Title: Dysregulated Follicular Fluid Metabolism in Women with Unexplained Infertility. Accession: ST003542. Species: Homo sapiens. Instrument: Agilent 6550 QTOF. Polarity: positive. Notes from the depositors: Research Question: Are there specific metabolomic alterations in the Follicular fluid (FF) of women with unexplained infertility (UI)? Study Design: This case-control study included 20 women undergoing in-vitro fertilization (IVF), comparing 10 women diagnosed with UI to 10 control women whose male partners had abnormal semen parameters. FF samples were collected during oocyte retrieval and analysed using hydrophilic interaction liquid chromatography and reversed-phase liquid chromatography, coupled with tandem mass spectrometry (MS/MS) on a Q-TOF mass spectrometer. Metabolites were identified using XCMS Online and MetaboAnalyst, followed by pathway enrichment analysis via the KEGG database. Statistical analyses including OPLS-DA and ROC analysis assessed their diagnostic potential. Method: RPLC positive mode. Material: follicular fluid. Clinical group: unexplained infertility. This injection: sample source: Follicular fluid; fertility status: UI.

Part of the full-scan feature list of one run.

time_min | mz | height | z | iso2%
4.79 | 171.111 | 1.5e3 | - | -
4.79 | 243.116 | 1.2e3 | - | -
4.86 | 446.231 | 9.2e3 | 1 | -
4.86 | 338.146 | 6.2e3 | 1 | -
4.86 | 416.206 | 1.6e3 | - | -
4.86 | 212.161 | 1.2e3 | - | -
4.86 | 318.222 | 9.8e2 | - | -
4.86 | 260.182 | 9.8e2 | - | -
4.86 | 154.085 | 9.7e2 | - | -
4.86 | 232.185 | 6.2e2 | - | -
4.93 | 253.160 | 9.1e3 | - | -
4.93 | 280.150 | 7.1e3 | - | -
4.93 | 288.176 | 3.7e3 | - | -
4.93 | 298.217 | 2.1e3 | - | -
4.93 | 140.105 | 1.5e3 | - | -
4.93 | 270.186 | 1.3e3 | - | -
4.93 | 336.232 | 1.1e3 | - | -
4.93 | 291.118 | 9.5e2 | - | -
4.93 | 433.106 | 8.2e2 | - | -
4.93 | 381.218 | 6.9e2 | - | -
4.93 | 362.246 | 6.8e2 | - | -
4.93 | 266.136 | 6.3e2 | - | -
4.93 | 158.065 | 6.2e2 | - | -
4.99 | 257.053 | 6.0e3 | - | -
4.99 | 287.100 | 5.8e3 | - | -
4.99 | 159.079 | 5.6e3 | - | -
4.99 | 344.201 | 5.5e3 | 1 | -
4.99 | 447.085 | 3.6e3 | 1 | -
4.99 | 348.232 | 2.3e3 | - | -
4.99 | 320.200 | 1.5e3 | - | -
4.99 | 363.158 | 1.5e3 | - | -
4.99 | 297.162 | 1.3e3 | - | -
4.99 | 348.188 | 1.2e3 | - | -
4.99 | 325.157 | 1.1e3 | - | -
4.99 | 144.056 | 1.0e3 | - | -
4.99 | 222.147 | 6.1e2 | - | -
5.03 | 223.129 | 8.9e3 | 1 | -
5.03 | 289.121 | 7.0e3 | - | -
5.03 | 259.148 | 5.7e3 | - | -
5.03 | 172.166 | 2.6e3 | - | -
5.03 | 302.110 | 2.4e3 | - | -
5.03 | 174.145 | 2.1e3 | - | -
5.03 | 244.222 | 1.9e3 | - | -
5.03 | 279.034 | 1.4e3 | - | -
5.03 | 366.233 | 6.6e2 | - | -
5.10 | 236.137 | 8.3e3 | - | -
5.10 | 273.126 | 5.5e3 | - | -
5.10 | 390.242 | 3.9e3 | - | -
5.10 | 152.105 | 1.8e3 | - | -
5.10 | 145.063 | 1.5e3 | - | -
5.10 | 320.238 | 1.4e3 | - | -
5.10 | 301.199 | 1.3e3 | - | -
5.10 | 256.816 | 6.6e2 | - | -
5.19 | 149.020 | 5.1e3 | - | -
5.19 | 245.074 | 4.4e3 | - | -
5.19 | 284.144 | 2.2e3 | - | -
5.19 | 365.225 | 2.0e3 | - | -
5.19 | 238.138 | 2.0e3 | - | -
5.19 | 142.120 | 1.8e3 | - | -
5.19 | 336.137 | 1.4e3 | - | -
5.19 | 135.052 | 1.3e3 | - | -
5.19 | 288.140 | 1.3e3 | - | -
5.24 | 267.175 | 6.1e3 | - | -
5.24 | 268.150 | 5.5e3 | - | -
5.24 | 283.103 | 4.2e3 | - | -
5.24 | 237.163 | 3.4e3 | - | -
5.24 | 295.112 | 2.6e3 | - | -
5.24 | 182.115 | 2.1e3 | - | -
5.24 | 333.198 | 1.7e3 | - | -
5.24 | 310.122 | 1.5e3 | - | -
5.24 | 273.103 | 1.5e3 | - | -
5.24 | 299.143 | 9.3e2 | - | -
5.31 | 195.134 | 8.8e3 | - | -
5.31 | 361.195 | 8.8e3 | 1 | -
5.31 | 299.098 | 3.9e3 | - | -
5.31 | 277.136 | 3.6e3 | - | -
5.31 | 273.164 | 2.9e3 | - | -
5.31 | 151.145 | 2.7e3 | - | -
5.31 | 393.216 | 2.5e3 | - | -
5.31 | 271.056 | 2.3e3 | - | -
5.31 | 271.184 | 2.2e3 | - | -
5.31 | 365.187 | 2.0e3 | - | -
5.31 | 326.211 | 1.9e3 | - | -
5.31 | 490.258 | 1.6e3 | - | -
5.31 | 358.216 | 1.6e3 | - | -
5.31 | 386.211 | 1.5e3 | - | -
5.31 | 144.136 | 1.3e3 | - | -
5.31 | 265.138 | 1.2e3 | - | -
5.31 | 329.131 | 1.1e3 | - | -
5.31 | 353.188 | 8.6e2 | - | -
5.31 | 100.037 | 7.9e2 | - | -
5.40 | 178.120 | 9.7e3 | - | -
5.40 | 388.262 | 7.1e3 | - | -
5.40 | 297.186 | 6.8e3 | - | -
5.40 | 267.206 | 4.7e3 | 1 | -
5.40 | 125.094 | 4.6e3 | - | -
5.40 | 314.213 | 4.6e3 | - | -
5.40 | 155.104 | 4.2e3 | - | -
5.40 | 258.165 | 4.1e3 | - | -
5.40 | 139.073 | 3.9e3 | - | -
